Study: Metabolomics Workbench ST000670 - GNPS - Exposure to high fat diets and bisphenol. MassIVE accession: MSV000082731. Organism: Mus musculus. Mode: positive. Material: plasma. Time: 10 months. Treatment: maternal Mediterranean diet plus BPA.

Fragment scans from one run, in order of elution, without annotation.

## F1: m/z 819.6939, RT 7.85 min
809.650/100 819.692/46 750.574/31 626.585/18 787.663/9 760.620/5 184.073/5 761.584/2 787.611/2 626.516/2

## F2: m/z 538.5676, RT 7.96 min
449.340/100 521.524/32 59.062/26 449.394/9 59.071/8 520.545/6 521.544/4 254.284/4 449.293/4 521.487/3

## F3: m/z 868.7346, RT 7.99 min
868.731/100 790.630/96 184.073/18 810.600/14 792.672/10 630.621/4 810.677/4 59.062/3

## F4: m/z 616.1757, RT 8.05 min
616.176/100 413.263/57 478.391/49 557.168/18 173.131/1 281.167/1

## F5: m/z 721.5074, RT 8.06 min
721.502/100 617.509/89 580.539/51 339.289/23 662.572/19 652.626/13 662.413/9 59.062/8 341.312/7 616.180/6 652.582/5 645.538/5 634.622/5 579.539/5 184.074/5 617.568/4 662.537/3 363.295/3

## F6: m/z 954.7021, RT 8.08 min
850.666/100 816.650/41 184.072/12 954.704/10 850.566/8 800.655/6 667.621/4 791.609/3 791.571/2

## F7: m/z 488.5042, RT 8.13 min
279.091/100 488.497/60 107.070/56 219.056/47 149.023/43 195.017/39 471.481/35 471.316/18 275.261/11 195.053/10 303.292/8 89.063/7 237.067/7 205.082/6 89.057/6 289.265/6 237.056/5 199.164/5

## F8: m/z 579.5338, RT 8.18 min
419.352/100 475.414/91 548.504/51 149.060/47 579.533/25 163.111/19 531.478/12 219.174/10 167.070/10 205.120/6 337.272/3 479.407/3

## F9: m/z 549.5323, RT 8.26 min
476.419/100 420.357/77 149.060/38 419.353/24 167.070/19 475.415/16 532.481/15 150.063/12 107.050/11 168.073/7 163.111/5 108.053/3 205.122/3 164.115/2 219.174/2

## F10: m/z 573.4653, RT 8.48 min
478.388/100 573.466/35 59.062/24 478.355/7 556.536/5 538.520/4 538.546/4 314.279/3 556.360/2

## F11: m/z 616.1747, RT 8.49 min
579.534/100 616.175/82 327.286/11 614.569/10 341.304/10 581.541/10 313.271/10 557.163/8 591.400/6 614.414/5 580.536/3

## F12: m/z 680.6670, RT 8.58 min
645.597/100 663.453/81 680.664/67 645.542/61 607.389/21 644.594/19 551.330/19 495.267/12 59.062/9 439.204/3 664.459/2 603.531/2

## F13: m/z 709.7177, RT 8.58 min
663.453/100 680.668/66 709.715/57 551.328/36 607.391/33 645.593/28 495.263/22 88.112/19 680.487/17 645.543/14 680.564/14 604.603/10 664.454/10 495.283/7 680.604/7 439.209/6 644.596/4 586.605/4

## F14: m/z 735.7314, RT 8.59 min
735.729/100 88.113/40 709.708/30 663.449/20 630.611/16 664.456/15 184.072/15 709.428/14 680.664/14 709.579/11 709.524/11 709.674/9 282.280/8 648.621/7 264.266/7 551.326/6 718.532/6 552.329/6

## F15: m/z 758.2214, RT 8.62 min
758.221/100 299.062/14 503.107/11 413.266/8 429.089/8 184.073/6 359.029/6 355.070/4 415.037/4 239.095/3 281.050/2 344.978/1 225.042/1 341.019/1 149.045/1 167.055/1 295.101/1 221.083/1

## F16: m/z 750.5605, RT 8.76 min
690.636/100 750.557/44 709.364/9 88.112/4 369.352/3

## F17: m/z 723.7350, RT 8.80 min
579.534/100 723.733/17 694.538/12 694.682/10 370.355/9 658.609/6 369.350/6 706.497/5 88.113/5 618.615/3 694.585/2 608.573/2

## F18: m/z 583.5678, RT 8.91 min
515.409/100 565.555/77 313.273/42 329.214/41 532.440/27 143.016/22 532.379/14 583.566/12 413.270/11 285.243/10 347.230/8 566.551/4 532.428/4 71.085/4 313.302/3 532.486/3 420.382/2

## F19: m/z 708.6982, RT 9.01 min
708.694/100 632.565/52 632.633/45 264.267/15 59.062/14 663.445/8 411.347/6 435.345/5 575.501/4 614.621/4 282.281/4 551.327/3 607.394/3 409.331/2 631.560/2 88.113/2 386.353/2 495.258/1

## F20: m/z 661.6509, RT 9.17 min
626.611/100 661.648/11 360.353/8 346.336/6 643.603/6

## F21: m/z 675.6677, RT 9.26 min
640.625/100 360.350/60 642.276/22 641.691/17 642.475/16 642.665/13 675.662/11 642.876/8 642.108/8 658.638/7 642.068/7 641.910/6 638.579/5 281.283/3

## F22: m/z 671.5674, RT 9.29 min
369.352/100 636.605/20 161.135/11 313.274/9 303.228/9 147.116/8 397.370/7 175.147/6 243.207/4 367.331/4 383.298/3 149.131/3 135.116/3 125.128/3 215.178/3 165.166/2

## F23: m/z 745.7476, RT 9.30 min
696.592/100 745.739/33 88.113/22 683.628/14 643.638/5 581.537/4 88.076/4 369.351/3

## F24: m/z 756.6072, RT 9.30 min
756.604/100 696.589/62 745.733/18 355.253/11 373.260/6 683.631/5 337.243/2 397.290/1 697.591/1 415.306/1

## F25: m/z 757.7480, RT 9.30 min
696.588/100 757.741/48 355.251/44 697.590/41 373.262/26 100.112/16 745.746/12 356.255/11 184.072/8 415.303/7 745.713/7 416.312/6 337.238/6 397.293/5 360.350/3 715.599/3 374.270/3 338.233/3

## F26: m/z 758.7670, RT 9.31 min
184.073/100 756.608/35 697.585/27 696.583/20 355.251/12 698.593/10 356.254/8 373.264/6 374.269/6 100.113/6 756.138/5 745.738/3 756.551/3 415.314/3 416.309/2

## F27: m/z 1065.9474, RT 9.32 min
391.284/100 640.628/60 675.664/24 1065.934/22 881.761/13 149.023/9 916.793/8 601.519/6 279.159/6 599.501/4 360.352/4 167.033/3 1048.868/3 658.638/2 261.149/2

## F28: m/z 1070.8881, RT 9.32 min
413.266/100 680.621/94 1070.897/93 640.627/31 391.284/22 675.665/7 1065.938/6

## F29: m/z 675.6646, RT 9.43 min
640.627/100 360.351/16 675.664/10 619.600/6 616.175/2

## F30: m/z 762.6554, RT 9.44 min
685.610/100 762.654/75 184.073/61 575.503/32 489.392/20 680.618/16 465.392/16 685.552/10 429.373/5 685.432/5 463.376/3 650.622/3 616.177/3 744.717/2 760.152/2

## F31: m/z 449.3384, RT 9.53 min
413.265/100 59.062/91 449.336/51 436.341/32 391.283/31 149.025/28 301.143/8 436.377/7 436.313/5 167.029/5 59.083/3 207.191/2

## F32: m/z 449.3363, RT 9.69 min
59.062/100 449.342/69 391.286/69 149.023/43 436.340/34 167.033/8 209.080/7 279.156/6 279.173/6 59.084/6 98.982/3

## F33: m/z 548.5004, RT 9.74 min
478.391/100 475.414/35 419.353/28 548.505/27 149.059/14 167.070/9 531.481/6 219.176/3 107.048/2 205.123/2 163.113/2

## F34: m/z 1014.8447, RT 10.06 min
994.783/100 1014.839/30 647.502/16 649.516/12 673.517/12 977.751/5 88.112/4 697.518/2

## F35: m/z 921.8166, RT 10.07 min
600.506/100 599.503/53 624.507/49 904.745/49 623.502/22 574.490/13 901.724/12 337.274/9 573.486/7 287.237/6 911.776/5 602.520/5 918.810/5 338.277/5 626.520/4 886.728/4 622.489/4 203.179/4

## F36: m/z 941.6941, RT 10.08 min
941.696/100 925.724/80 88.113/23 925.803/21 577.516/11 629.551/6 578.525/4 661.418/4 625.512/3 926.743/3 89.116/3 938.851/2 599.508/2 325.212/2 923.758/2 630.543/2 925.860/2 643.522/2

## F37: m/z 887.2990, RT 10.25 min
575.501/100 599.500/58 887.296/26 601.515/15 573.485/15 855.740/9 582.836/9 581.833/6 614.893/5 263.236/4 577.514/3 613.891/3 239.236/2

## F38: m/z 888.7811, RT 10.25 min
582.838/100 888.775/79 575.499/74 581.833/54 614.895/50 599.504/41 613.889/24 601.515/13 583.838/11 855.745/10 573.487/8 615.897/5 584.835/5 59.062/4 580.826/4 612.889/4 872.817/4 577.509/3

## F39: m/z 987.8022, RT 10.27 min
972.797/100 625.515/54 651.532/50 955.769/11 649.516/11 673.516/10 339.289/9 987.810/5 627.529/5 905.745/3 675.527/3 337.273/2 269.224/2 313.253/2 387.289/2

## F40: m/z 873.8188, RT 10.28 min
576.504/100 600.505/85 575.501/77 856.744/74 599.502/53 574.491/19 602.520/16 573.487/10 578.520/10 838.735/8 601.519/7 577.516/6 263.237/6 870.972/6 264.241/3 313.274/3 337.274/2 261.221/2

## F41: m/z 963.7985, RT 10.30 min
963.813/100 956.858/91 956.769/19 939.754/9 942.850/9 59.062/6 601.517/4 903.744/3 905.754/3 878.723/2

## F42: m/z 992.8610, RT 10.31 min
968.862/100 992.861/79 88.113/14

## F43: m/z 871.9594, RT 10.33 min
575.502/100 599.502/53 834.751/50 561.485/25 537.486/20 855.739/20 577.517/14 573.485/10 563.502/6 601.518/5 535.469/4 549.485/3 263.235/3 313.272/2 837.724/2

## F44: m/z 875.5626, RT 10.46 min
575.500/100 601.516/96 576.504/93 602.520/92 577.516/88 578.519/78 858.762/35 604.535/18 603.534/11 872.983/6 263.236/6 840.750/6 265.252/4 313.273/3 264.240/3 339.289/3 239.236/2 857.757/2

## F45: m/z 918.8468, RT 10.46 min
613.890/100 614.894/78 612.887/13 615.901/7 918.847/4

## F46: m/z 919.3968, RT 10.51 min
614.893/100 613.890/79 615.902/13 612.886/10 611.879/4 916.396/3

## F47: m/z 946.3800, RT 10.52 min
946.385/100 577.518/42 651.533/13 625.519/12 924.800/12 603.535/11 907.776/3 88.113/2 623.503/2 925.313/2 313.253/2 627.535/1 339.289/1 295.241/1 313.272/1 265.252/1 601.515/1

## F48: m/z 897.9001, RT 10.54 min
836.767/100 563.503/56 537.487/35 577.517/35 369.350/10 565.517/10 551.501/9 549.487/9 601.522/4 836.606/4 591.538/4 599.501/3 535.477/2 836.707/2 600.500/2

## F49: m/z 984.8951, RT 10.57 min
976.831/100 984.886/66 629.550/45 959.804/18 677.551/14 102.128/13 655.564/13 653.550/11 679.566/8 649.520/7 601.522/7 651.532/7 627.533/6 631.564/5 625.519/5 603.534/4 339.290/3 88.113/3

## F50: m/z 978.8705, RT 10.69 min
603.534/100 679.565/86 961.820/59 952.830/15 339.290/12 631.565/11 341.284/10 653.548/9 657.581/8 681.579/8 629.550/7 677.548/6 577.516/6 323.273/5 605.546/5 655.563/4 651.532/4 975.709/4

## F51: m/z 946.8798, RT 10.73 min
946.871/100 906.827/38 88.113/14 907.769/14 606.543/8 605.536/7 607.548/7 642.928/6 643.932/6 906.752/5 604.534/5 644.938/4 611.878/4 610.867/4 608.557/3 603.528/3 609.567/2 641.919/2

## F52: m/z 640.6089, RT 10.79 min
369.352/100 383.366/61 383.331/23 640.604/16 147.116/6 257.226/5 161.133/5 243.211/4 215.178/4 175.150/4 259.242/3 368.175/3 301.290/3 189.164/3 187.145/3 273.256/2

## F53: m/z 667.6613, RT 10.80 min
370.354/100 369.350/89 161.132/4 147.116/4 243.210/3 135.116/3 175.147/2

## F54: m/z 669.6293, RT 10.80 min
370.354/100 371.357/78 369.351/44 669.625/44 372.360/37 161.132/5 147.116/5 162.135/3 135.117/3 259.240/3 175.147/3 288.276/2 148.119/2 244.214/2 243.210/2 287.272/2 260.245/2

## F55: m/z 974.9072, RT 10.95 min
945.862/100 974.901/91 936.808/59 936.891/39 88.113/12 873.781/10 646.586/9 939.943/6 631.560/5 648.604/4 632.569/4 946.378/3 602.530/3 618.555/3 576.506/3 603.536/3 892.767/3 604.527/3

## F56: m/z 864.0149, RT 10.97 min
564.543/100 563.540/45 383.367/38 590.558/21 846.801/13 604.540/11 680.633/10 589.556/8 592.576/8 566.557/7 565.552/5 603.535/5 591.572/4 663.453/3 578.521/3 579.533/2

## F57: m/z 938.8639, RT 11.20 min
593.585/100 921.824/19 665.586/17 932.860/12 623.504/6 637.557/6 625.515/5 311.236/5 591.572/4 659.595/3 651.529/3 653.552/2 88.114/2 657.581/2

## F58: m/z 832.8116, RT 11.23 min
832.810/100 535.544/56 559.544/48 492.403/9 561.558/7 533.528/7 815.783/2 475.297/1 773.511/1 263.237/1 531.507/1 363.175/1 815.846/1

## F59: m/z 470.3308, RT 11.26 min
149.023/100 369.350/21 391.284/19 470.333/12 279.158/7 167.034/7 453.308/6 121.027/2 191.069/2

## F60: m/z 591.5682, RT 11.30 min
591.568/100 565.554/20 478.387/14 71.086/2 323.290/1 57.074/1 57.038/1 565.345/1 494.449/1 265.251/1 565.508/1 113.133/1 141.164/1

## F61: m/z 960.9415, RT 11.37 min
661.612/100 947.840/84 603.534/49 687.626/31 663.627/29 575.500/24 631.565/18 659.596/12 633.580/12 577.518/11 943.866/5 605.550/4 957.818/3 689.642/2

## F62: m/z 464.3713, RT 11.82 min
149.023/100 74.097/93 464.366/92 150.027/87 393.288/62 151.027/60 393.209/56 168.037/29 393.318/27 447.129/20 281.160/18 393.407/16 167.033/15 393.254/14 88.115/13 393.092/11 393.305/9 169.038/9

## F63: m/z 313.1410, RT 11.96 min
149.023/100 91.054/45 205.085/22 226.987/20 296.194/11 62.984/4 144.984/4 88.113/3 229.010/3 102.129/3 212.139/2 191.068/2 127.084/2 65.040/2

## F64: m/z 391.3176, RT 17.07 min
149.023/100 167.034/11 279.159/5 71.087/3
